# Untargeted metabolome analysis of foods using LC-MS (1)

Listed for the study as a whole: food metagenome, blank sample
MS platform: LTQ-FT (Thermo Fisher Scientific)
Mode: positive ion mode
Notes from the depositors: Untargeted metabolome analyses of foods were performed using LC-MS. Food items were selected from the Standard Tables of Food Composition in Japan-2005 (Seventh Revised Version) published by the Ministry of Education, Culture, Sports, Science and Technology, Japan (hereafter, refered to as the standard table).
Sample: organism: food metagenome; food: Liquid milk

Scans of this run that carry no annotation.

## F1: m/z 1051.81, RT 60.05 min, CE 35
510.8198 ... 100,
571.9945 ... 13,
785.9336 ... 30,
996.6270 ... 34,
1014.5232 ... 92,
1026.7345 ... 95

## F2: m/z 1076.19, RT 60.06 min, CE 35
419.4053 ... 16,
517.7938 ... 14,
579.9048 ... 35,
647.4246 ... 45,
654.0134 ... 38,
716.6311 ... 24,
725.2855 ... 27,
730.9965 ... 45,
742.4957 ... 14,
754.5664 ... 18,
781.9856 ... 40,
792.6470 ... 26,
825.4132 ... 24,
854.3945 ... 22,
864.9241 ... 40,
882.3298 ... 22,
897.6764 ... 14,
950.5532 ... 22,
963.0620 ... 100,
1013.1510 ... 33,
1055.2539 ... 28,
1062.6974 ... 20

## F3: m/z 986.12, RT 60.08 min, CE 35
552.7075 ... 12,
625.3416 ... 45,
636.2480 ... 41,
725.3214 ... 71,
754.7480 ... 19,
755.8445 ... 22,
757.5589 ... 17,
823.8787 ... 33,
831.8326 ... 45,
853.6104 ... 32,
870.0470 ... 87,
871.5770 ... 46,
887.3682 ... 27,
888.7883 ... 29,
900.9008 ... 91,
916.0583 ... 53,
924.6216 ... 13,
926.7142 ... 40,
928.7596 ... 65,
950.9520 ... 10,
965.9988 ... 100,
968.5529 ... 69

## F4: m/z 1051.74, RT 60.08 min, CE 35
361.5648 ... 100,
801.3196 ... 99,
802.9982 ... 55,
1033.2983 ... 36

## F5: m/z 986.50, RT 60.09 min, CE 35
748.0258 ... 48,
772.2943 ... 68,
801.0823 ... 28,
825.8276 ... 51,
844.3173 ... 59,
846.7975 ... 25,
865.6602 ... 67,
867.9012 ... 42,
890.7720 ... 41,
899.7656 ... 29,
905.6819 ... 76,
937.4144 ... 65,
938.2062 ... 50,
941.0129 ... 100,
941.9316 ... 38,
948.6543 ... 96,
949.8101 ... 42,
957.8669 ... 29,
959.2393 ... 29,
966.2612 ... 95,
967.7977 ... 83,
969.7461 ... 71

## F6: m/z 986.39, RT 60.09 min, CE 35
441.3239 ... 19,
495.4544 ... 20,
576.0139 ... 18,
577.8729 ... 16,
598.5060 ... 11,
625.2311 ... 11,
648.0610 ... 23,
719.2288 ... 21,
754.5821 ... 34,
791.6620 ... 17,
828.0450 ... 100,
870.9362 ... 27,
880.0339 ... 15,
881.1034 ... 47,
884.1072 ... 27,
914.2642 ... 11,
916.5153 ... 13,
957.7882 ... 30,
960.4034 ... 42,
964.4335 ... 91,
965.7339 ... 17,
969.5721 ... 14

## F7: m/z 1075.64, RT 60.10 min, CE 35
676.8345 ... 100

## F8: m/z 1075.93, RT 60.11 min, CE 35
438.1522 ... 16,
552.4147 ... 16,
577.5571 ... 6,
715.1588 ... 50,
916.1771 ... 100,
1040.5062 ... 14,
1042.0891 ... 44

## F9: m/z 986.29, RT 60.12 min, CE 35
342.3696 ... 14,
377.3294 ... 15,
548.3561 ... 21,
616.0179 ... 18,
632.6780 ... 18,
673.7854 ... 32,
682.7444 ... 40,
690.1090 ... 25,
755.0753 ... 42,
801.3701 ... 20,
815.3235 ... 18,
827.0070 ... 31,
866.1711 ... 31,
894.8127 ... 14,
903.4082 ... 86,
924.9708 ... 37,
925.6686 ... 38,
929.2351 ... 50,
937.4471 ... 34,
942.8160 ... 100,
949.2861 ... 32,
959.3961 ... 99

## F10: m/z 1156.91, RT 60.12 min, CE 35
322.8928 ... 8,
441.3482 ... 52,
470.2643 ... 14,
555.6519 ... 33,
805.3243 ... 11,
896.4373 ... 47,
980.0221 ... 30,
988.5361 ... 58,
1003.6729 ... 100,
1095.5441 ... 30,
1127.2760 ... 37,
1139.4858 ... 48

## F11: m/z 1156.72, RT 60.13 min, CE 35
313.0720 ... 31,
458.7804 ... 31,
790.4181 ... 69,
900.7413 ... 26,
915.6772 ... 21,
1093.7217 ... 95,
1096.9036 ... 43,
1119.7666 ... 29,
1128.2622 ... 100

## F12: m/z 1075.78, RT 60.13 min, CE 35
299.8322 ... 6,
397.7625 ... 6,
456.2042 ... 17,
673.4038 ... 4,
700.0856 ... 4,
847.2527 ... 5,
934.6213 ... 22,
965.0172 ... 15,
977.8541 ... 23,
984.2244 ... 6,
998.0862 ... 5,
1035.0750 ... 64,
1039.5955 ... 6,
1042.8560 ... 16,
1055.9666 ... 100

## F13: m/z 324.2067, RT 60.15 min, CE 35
268.1234 ... 100

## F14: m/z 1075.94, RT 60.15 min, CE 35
389.4706 ... 6,
435.4323 ... 23,
754.5002 ... 43,
806.5028 ... 28,
825.5704 ... 74,
898.2487 ... 27,
974.6575 ... 39,
1024.7981 ... 43,
1035.3298 ... 24,
1036.0068 ... 6,
1054.3391 ... 27,
1058.6224 ... 12,
1060.7261 ... 100

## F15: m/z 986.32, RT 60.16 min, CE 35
452.4124 ... 6,
497.4710 ... 33,
611.2923 ... 17,
644.0338 ... 22,
647.5883 ... 25,
668.6596 ... 5,
677.1170 ... 3,
742.4044 ... 12,
792.5175 ... 24,
848.6851 ... 2,
859.7722 ... 40,
942.3591 ... 7,
949.8257 ... 9,
968.2605 ... 34,
969.7452 ... 100,
970.4404 ... 2

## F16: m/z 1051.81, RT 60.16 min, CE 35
661.4139 ... 24,
755.4439 ... 36,
818.7217 ... 23,
867.8218 ... 30,
1020.5052 ... 51,
1035.2278 ... 100

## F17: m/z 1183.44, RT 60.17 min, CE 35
344.1295 ... 28,
533.2609 ... 70,
548.0403 ... 29,
731.1496 ... 23,
834.5315 ... 36,
857.2816 ... 25,
898.0614 ... 59,
943.6198 ... 49,
953.8433 ... 28,
977.8871 ... 19,
1054.0872 ... 76,
1055.7332 ... 34,
1066.1438 ... 40,
1066.8536 ... 32,
1068.0946 ... 100,
1071.9222 ... 52,
1132.7997 ... 97,
1140.7058 ... 24,
1143.2490 ... 31,
1146.5485 ... 70,
1147.4902 ... 18,
1151.8679 ... 48

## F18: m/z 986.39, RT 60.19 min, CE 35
576.3566 ... 15,
633.0011 ... 17,
730.5753 ... 8,
732.0179 ... 5,
744.3170 ... 9,
754.7595 ... 24,
824.7114 ... 12,
826.6470 ... 13,
862.6960 ... 6,
870.2866 ... 40,
875.9741 ... 4,
900.8091 ... 12,
935.8419 ... 8,
938.0006 ... 18,
959.8445 ... 4,
961.7156 ... 33,
964.3337 ... 68,
966.1062 ... 11,
968.8413 ... 12,
969.7051 ... 100,
971.4915 ... 27,
978.1072 ... 15

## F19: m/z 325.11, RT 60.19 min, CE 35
144.9588 ... 5,
150.9507 ... 5,
165.1633 ... 5,
177.0081 ... 2,
187.0893 ... 4,
206.9819 ... 3,
212.1721 ... 7,
213.2245 ... 6,
221.2231 ... 3,
231.1991 ... 6,
247.1400 ... 3,
268.1724 ... 61,
269.2331 ... 100,
271.0695 ... 6,
288.9571 ... 18,
307.2060 ... 22

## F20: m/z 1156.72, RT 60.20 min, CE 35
781.4488 ... 55,
918.1875 ... 100,
1153.0070 ... 22

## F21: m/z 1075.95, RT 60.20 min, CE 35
371.3195 ... 8,
526.0204 ... 5,
540.1781 ... 8,
668.4565 ... 9,
688.3430 ... 4,
695.5101 ... 24,
725.8206 ... 59,
742.6624 ... 31,
754.5778 ... 13,
792.2490 ... 22,
824.4125 ... 16,
825.7681 ... 37,
832.8005 ... 3,
898.5050 ... 20,
951.1663 ... 5,
1003.8539 ... 4,
1034.9409 ... 7,
1053.3035 ... 100

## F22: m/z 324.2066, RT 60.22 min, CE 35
212.1782 ... 3,
268.1635 ... 100

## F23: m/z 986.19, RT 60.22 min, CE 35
514.1370 ... 8,
516.9170 ... 3,
576.8475 ... 5,
600.8748 ... 22,
609.3486 ... 5,
730.7462 ... 5,
738.1236 ... 17,
748.0079 ... 15,
754.3992 ... 3,
782.2880 ... 3,
892.6571 ... 9,
916.9382 ... 3,
929.1990 ... 13,
938.7717 ... 42,
940.8353 ... 100,
941.6160 ... 73,
942.7767 ... 24,
944.5261 ... 10,
965.7742 ... 8,
968.4868 ... 21,
969.4354 ... 21,
972.0857 ... 19

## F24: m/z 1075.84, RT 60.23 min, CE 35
600.2728 ... 4,
610.5878 ... 7,
668.7596 ... 2,
791.6381 ... 32,
836.1091 ... 3,
899.3651 ... 11,
1011.5420 ... 100,
1014.9097 ... 51,
1040.1698 ... 6,
1054.3103 ... 20,
1055.8082 ... 26,
1056.6646 ... 12

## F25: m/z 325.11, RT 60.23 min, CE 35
127.0519 ... 2,
169.0431 ... 3,
212.1711 ... 6,
213.0578 ... 3,
268.1277 ... 46,
269.2533 ... 100,
279.1643 ... 4,
289.0231 ... 14,
307.2309 ... 13

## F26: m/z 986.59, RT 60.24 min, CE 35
604.7700 ... 27,
610.7469 ... 64,
647.5280 ... 34,
650.1834 ... 16,
762.4880 ... 15,
792.0977 ... 36,
794.4290 ... 28,
864.6083 ... 45,
867.9569 ... 33,
868.6951 ... 19,
869.9093 ... 42,
888.0398 ... 40,
900.0984 ... 27,
907.2504 ... 30,
931.7076 ... 21,
941.5978 ... 28,
944.5742 ... 40,
950.3909 ... 40,
965.3330 ... 100,
970.0690 ... 40,
971.4175 ... 56,
973.2838 ... 48

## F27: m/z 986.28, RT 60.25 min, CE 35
643.2598 ... 11,
726.2358 ... 18,
742.3471 ... 9,
743.4686 ... 12,
777.4244 ... 10,
780.9727 ... 30,
864.6908 ... 9,
867.8452 ... 32,
903.3735 ... 51,
904.0304 ... 26,
915.0831 ... 10,
926.4020 ... 16,
937.9980 ... 38,
939.7926 ... 32,
942.3699 ... 10,
952.5521 ... 40,
956.4266 ... 14,
957.4961 ... 100,
962.0598 ... 34,
965.1755 ... 35,
967.5984 ... 69,
969.9529 ... 77

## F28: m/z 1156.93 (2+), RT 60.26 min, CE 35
1002.5129 ... 11,
1134.0857 ... 11,
1184.8975 ... 11,
1843.2657 ... 9,
1856.3549 ... 15,
1863.7717 ... 20,
1866.8591 ... 17,
1920.0305 ... 28,
1921.7174 ... 27,
1936.3983 ... 10,
1940.1918 ... 24,
1945.6981 ... 53,
1955.2206 ... 67,
1956.8636 ... 43,
1961.5281 ... 21,
1966.7825 ... 33,
1977.6996 ... 90,
1978.6012 ... 96,
1983.5911 ... 100,
1988.3469 ... 13,
1989.5511 ... 32,
1998.3422 ... 15

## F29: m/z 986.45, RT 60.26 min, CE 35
548.4635 ... 6,
682.7235 ... 22,
719.5535 ... 6,
742.6324 ... 20,
786.9073 ... 12,
815.6750 ... 20,
839.1281 ... 8,
842.9448 ... 15,
865.7701 ... 21,
870.0569 ... 12,
894.8041 ... 13,
918.2483 ... 40,
949.2677 ... 12,
951.5530 ... 6,
955.9098 ... 24,
957.3031 ... 21,
959.2986 ... 100,
964.9246 ... 10,
965.8057 ... 7,
968.1399 ... 10,
970.0583 ... 22,
970.7448 ... 6

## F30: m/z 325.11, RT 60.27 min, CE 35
144.9882 ... 3,
159.0583 ... 3,
194.9916 ... 2,
217.1911 ... 3,
258.8597 ... 8,
268.1836 ... 93,
269.1501 ... 100,
270.7319 ... 7,
283.0932 ... 4,
288.8192 ... 20,
306.3378 ... 3,
307.1541 ... 19

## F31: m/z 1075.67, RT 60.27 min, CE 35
494.1815 ... 100,
1021.4592 ... 33

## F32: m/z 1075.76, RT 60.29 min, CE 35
576.9879 ... 42,
934.1411 ... 33,
951.9055 ... 52,
952.7720 ... 32,
997.3640 ... 16,
1056.5515 ... 100,
1057.8835 ... 89

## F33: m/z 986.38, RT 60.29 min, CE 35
619.5301 ... 24,
624.3723 ... 21,
725.3113 ... 20,
730.5366 ... 23,
793.0126 ... 100,
826.0845 ... 28,
867.9194 ... 50,
880.2997 ... 73,
881.8502 ... 23,
897.2932 ... 25,
917.9940 ... 52,
935.7054 ... 59,
941.3458 ... 81,
944.7367 ... 21,
946.5923 ... 19,
952.4398 ... 43,
957.2354 ... 75,
958.2363 ... 70,
963.1787 ... 26,
966.4368 ... 21,
967.9113 ... 73,
969.8901 ... 32

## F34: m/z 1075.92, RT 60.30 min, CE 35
682.8349 ... 9,
742.3737 ... 11,
843.4237 ... 4,
864.4407 ... 18,
898.6500 ... 14,
949.5785 ... 7,
966.0432 ... 6,
991.1964 ... 100,
1023.3948 ... 12,
1029.5416 ... 30,
1037.4343 ... 28,
1040.9414 ... 31,
1047.8101 ... 11,
1057.0344 ... 5

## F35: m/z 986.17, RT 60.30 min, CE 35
495.2833 ... 31,
518.4032 ... 28,
583.2146 ... 18,
713.1031 ... 43,
732.0572 ... 24,
734.6429 ... 23,
742.5760 ... 18,
808.5786 ... 66,
864.3934 ... 42,
865.7515 ... 19,
870.6151 ... 78,
898.7427 ... 16,
919.5200 ... 92,
939.1075 ... 19,
942.4113 ... 60,
949.3567 ... 15,
963.9437 ... 68,
966.0873 ... 58,
969.4180 ... 53,
970.0287 ... 100,
971.0963 ... 85,
971.8787 ... 30

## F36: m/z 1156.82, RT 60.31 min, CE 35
921.9531 ... 38,
990.4949 ... 24,
1095.0605 ... 11,
1111.8154 ... 21,
1120.5525 ... 36,
1133.9543 ... 100

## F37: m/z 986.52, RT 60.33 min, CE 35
624.2709 ... 22,
654.1381 ... 27,
725.3931 ... 38,
731.1184 ... 51,
742.5535 ... 29,
782.5466 ... 30,
825.9766 ... 69,
848.9066 ... 38,
855.0533 ... 73,
863.8356 ... 25,
868.5931 ... 29,
870.4508 ... 32,
881.5264 ... 85,
884.1743 ... 30,
956.8165 ... 23,
962.6787 ... 79,
965.0488 ... 38,
965.8190 ... 100,
966.7535 ... 62,
968.1458 ... 54,
969.2665 ... 73,
970.5720 ... 66

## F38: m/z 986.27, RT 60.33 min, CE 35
531.3787 ... 17,
667.9550 ... 12,
678.9973 ... 15,
754.2891 ... 31,
787.3691 ... 15,
791.7163 ... 40,
849.2828 ... 31,
858.9169 ... 22,
884.6005 ... 32,
893.6378 ... 13,
897.2423 ... 36,
907.7579 ... 20,
922.5609 ... 13,
929.7274 ... 59,
945.8625 ... 21,
947.9606 ... 100,
963.0641 ... 14,
965.6658 ... 37,
966.9413 ... 15,
967.8005 ... 13,
971.0264 ... 13,
973.7454 ... 16

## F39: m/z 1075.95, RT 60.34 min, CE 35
367.2233 ... 49,
611.2859 ... 11,
624.6796 ... 34,
654.5426 ... 47,
693.8689 ... 38,
863.4100 ... 100,
1041.6781 ... 48,
1048.6301 ... 50,
1056.6735 ... 95,
1059.9158 ... 27,
1062.4075 ... 26

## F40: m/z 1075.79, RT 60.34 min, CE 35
525.6655 ... 18,
725.9872 ... 100,
744.2571 ... 37,
823.4470 ... 8,
829.4452 ... 20,
857.7797 ... 16,
864.4955 ... 33,
890.1942 ... 54,
1023.4084 ... 36,
1055.1218 ... 74,
1056.3463 ... 35,
1058.6738 ... 12

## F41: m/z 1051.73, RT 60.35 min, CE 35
448.4412 ... 100,
580.5399 ... 53,
729.3198 ... 31

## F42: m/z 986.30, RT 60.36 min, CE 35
447.9870 ... 9,
498.2952 ... 19,
512.3574 ... 32,
562.3793 ... 16,
615.9260 ... 62,
729.2354 ... 30,
730.7169 ... 12,
731.7283 ... 14,
742.7161 ... 7,
750.0128 ... 7,
844.0231 ... 9,
848.8939 ... 26,
856.1445 ... 39,
861.8577 ... 11,
898.5520 ... 21,
899.6729 ... 22,
919.3796 ... 6,
942.6929 ... 6,
945.7076 ... 39,
948.5497 ... 100,
949.2117 ... 45,
968.2925 ... 86

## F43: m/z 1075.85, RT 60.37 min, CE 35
345.0278 ... 30,
742.5281 ... 51,
754.9803 ... 73,
758.0886 ... 27,
770.0748 ... 10,
794.4731 ... 78,
861.0055 ... 50,
863.5675 ... 27,
941.0946 ... 91,
1032.6062 ... 100,
1041.5740 ... 15

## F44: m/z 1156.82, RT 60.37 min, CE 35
616.5835 ... 100,
712.9161 ... 12,
742.3068 ... 35,
773.3302 ... 18,
901.2826 ... 54,
964.3821 ... 15,
974.8932 ... 28,
1096.1432 ... 10

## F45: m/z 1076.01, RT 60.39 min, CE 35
575.3540 ... 24,
611.0714 ... 35,
695.4210 ... 19,
719.4644 ... 33,
720.7725 ... 6,
742.0466 ... 17,
742.6918 ... 19,
785.7723 ... 7,
865.1387 ... 6,
912.4221 ... 7,
949.2393 ... 14,
979.4845 ... 11,
1011.1431 ... 8,
1016.7458 ... 100,
1035.8412 ... 3,
1043.2500 ... 20,
1053.1099 ... 36,
1054.0042 ... 72,
1066.9420 ... 9

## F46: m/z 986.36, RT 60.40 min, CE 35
625.4708 ... 17,
727.3129 ... 57,
732.1942 ... 6,
743.8224 ... 16,
754.6913 ... 40,
781.8740 ... 8,
863.1987 ... 58,
864.2346 ... 81,
882.7240 ... 11,
884.4387 ... 28,
898.6598 ... 35,
942.3059 ... 82,
943.1580 ... 32,
945.1053 ... 100,
950.2891 ... 29,
964.3827 ... 24,
965.4412 ... 65,
966.1787 ... 34,
966.8612 ... 7

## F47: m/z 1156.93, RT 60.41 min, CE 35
397.2348 ... 16,
452.3930 ... 17,
547.7440 ... 21,
732.5335 ... 73,
884.5441 ... 32,
977.1877 ... 9,
998.2216 ... 35,
1048.6107 ... 36,
1070.2120 ... 23,
1075.4121 ... 100,
1094.5681 ... 21

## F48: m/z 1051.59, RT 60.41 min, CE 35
313.2384 ... 18,
548.5209 ... 100,
999.3132 ... 60

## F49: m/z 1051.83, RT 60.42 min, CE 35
428.9932 ... 47,
476.8105 ... 30,
694.5430 ... 100,
971.1553 ... 62

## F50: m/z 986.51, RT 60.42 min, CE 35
441.4067 ... 22,
604.6713 ... 17,
722.2650 ... 21,
725.6056 ... 14,
730.9521 ... 24,
731.8785 ... 16,
742.5905 ... 15,
755.9193 ... 16,
865.0850 ... 28,
872.9117 ... 21,
879.7217 ... 20,
900.0566 ... 26,
901.7544 ... 22,
902.4934 ... 36,
905.1300 ... 12,
937.7639 ... 53,
941.7734 ... 80,
942.9968 ... 69,
960.8344 ... 100,
965.7688 ... 29,
968.1382 ... 75,
969.2104 ... 31

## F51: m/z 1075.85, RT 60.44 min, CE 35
819.4299 ... 9,
894.6660 ... 4,
986.8462 ... 24,
1055.4709 ... 100

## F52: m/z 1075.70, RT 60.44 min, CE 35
550.2454 ... 34,
705.3154 ... 19,
706.5963 ... 72,
752.4276 ... 79,
900.0640 ... 100,
998.6008 ... 90,
1026.8425 ... 22,
1047.0352 ... 58,
1058.2050 ... 17

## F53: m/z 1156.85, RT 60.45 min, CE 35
810.0070 ... 44,
1037.4220 ... 62,
1103.1763 ... 100,
1123.8248 ... 61

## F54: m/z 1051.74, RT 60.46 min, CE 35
534.4697 ... 12,
620.2158 ... 23,
811.5129 ... 42,
841.4513 ... 11,
929.1769 ... 25,
975.7932 ... 69,
985.5876 ... 15,
994.7946 ... 100,
996.0450 ... 42,
996.6885 ... 23,
1008.8163 ... 31,
1023.4956 ... 25,
1025.8666 ... 62

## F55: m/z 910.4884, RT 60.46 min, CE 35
431.9656 ... 34,
521.6324 ... 6,
585.5605 ... 12,
610.6325 ... 9,
744.6970 ... 100,
784.0596 ... 5,
802.2963 ... 7,
811.5286 ... 11,
865.9368 ... 25,
872.1614 ... 7,
881.5625 ... 60,
882.3609 ... 14

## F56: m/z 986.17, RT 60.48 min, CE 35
460.2688 ... 27,
534.4009 ... 12,
627.1866 ... 14,
678.4545 ... 17,
721.9843 ... 12,
743.3328 ... 39,
754.7868 ... 62,
792.4076 ... 42,
847.6654 ... 15,
849.8323 ... 54,
897.0756 ... 100,
900.3933 ... 58,
910.9611 ... 14,
940.5752 ... 18,
941.4862 ... 25,
950.0013 ... 14,
950.7252 ... 26,
964.8682 ... 34,
966.3601 ... 58,
969.5492 ... 37,
972.2064 ... 26,
977.4744 ... 16

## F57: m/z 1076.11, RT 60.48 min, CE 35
346.3745 ... 10,
633.0497 ... 17,
647.6684 ... 29,
723.5538 ... 5,
725.4117 ... 29,
742.9100 ... 13,
743.5353 ... 22,
754.4152 ... 11,
792.2724 ... 22,
826.2854 ... 7,
836.5220 ... 9,
896.7168 ... 15,
900.3905 ... 67,
962.9674 ... 82,
979.4816 ... 32,
1025.4766 ... 21,
1035.6033 ... 9,
1036.9614 ... 46,
1054.7927 ... 100,
1055.7947 ... 9,
1057.3075 ... 36,
1058.8591 ... 5

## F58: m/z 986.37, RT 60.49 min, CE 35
626.4835 ... 9,
653.8609 ... 10,
664.1946 ... 8,
742.7032 ... 26,
777.4883 ... 10,
824.3541 ... 9,
854.6349 ... 8,
865.2845 ... 37,
879.3824 ... 12,
884.1580 ... 11,
910.9231 ... 20,
918.9152 ... 30,
928.5979 ... 11,
935.7960 ... 12,
940.9380 ... 17,
941.8046 ... 18,
951.4888 ... 8,
958.7695 ... 29,
965.3223 ... 8,
966.2158 ... 16,
968.7659 ... 7,
969.7831 ... 100

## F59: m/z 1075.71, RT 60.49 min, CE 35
694.1055 ... 25,
898.9464 ... 16,
924.5709 ... 100,
995.3655 ... 25

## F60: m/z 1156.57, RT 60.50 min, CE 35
668.0723 ... 23,
690.5886 ... 4,
779.2117 ... 12,
1061.1147 ... 14,
1133.5098 ... 34,
1135.1718 ... 3,
1139.7407 ... 100

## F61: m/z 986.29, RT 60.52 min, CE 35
358.3694 ... 7,
662.7183 ... 7,
725.1016 ... 19,
755.6900 ... 25,
771.9614 ... 37,
786.9163 ... 12,
804.5192 ... 15,
807.2262 ... 7,
830.5170 ... 11,
867.8815 ... 17,
869.4043 ... 11,
879.0549 ... 28,
884.3748 ... 8,
896.2247 ... 7,
900.5428 ... 19,
922.9891 ... 7,
948.8446 ... 18,
950.1755 ... 7,
952.7362 ... 16,
965.6677 ... 100,
969.6010 ... 17,
971.8129 ... 11

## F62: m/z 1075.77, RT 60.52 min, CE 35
375.4500 ... 25,
683.3383 ... 51,
754.2795 ... 49,
785.6765 ... 14,
896.7954 ... 54,
916.0110 ... 23,
1008.5649 ... 94,
1020.9065 ... 13,
1037.0444 ... 12,
1039.6934 ... 100

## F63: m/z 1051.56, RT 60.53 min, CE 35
383.1697 ... 3,
534.4807 ... 5,
606.5690 ... 16,
779.1046 ... 6,
810.3596 ... 12,
882.9772 ... 12,
917.6323 ... 14,
918.4158 ... 100,
997.1907 ... 8,
1028.6521 ... 30
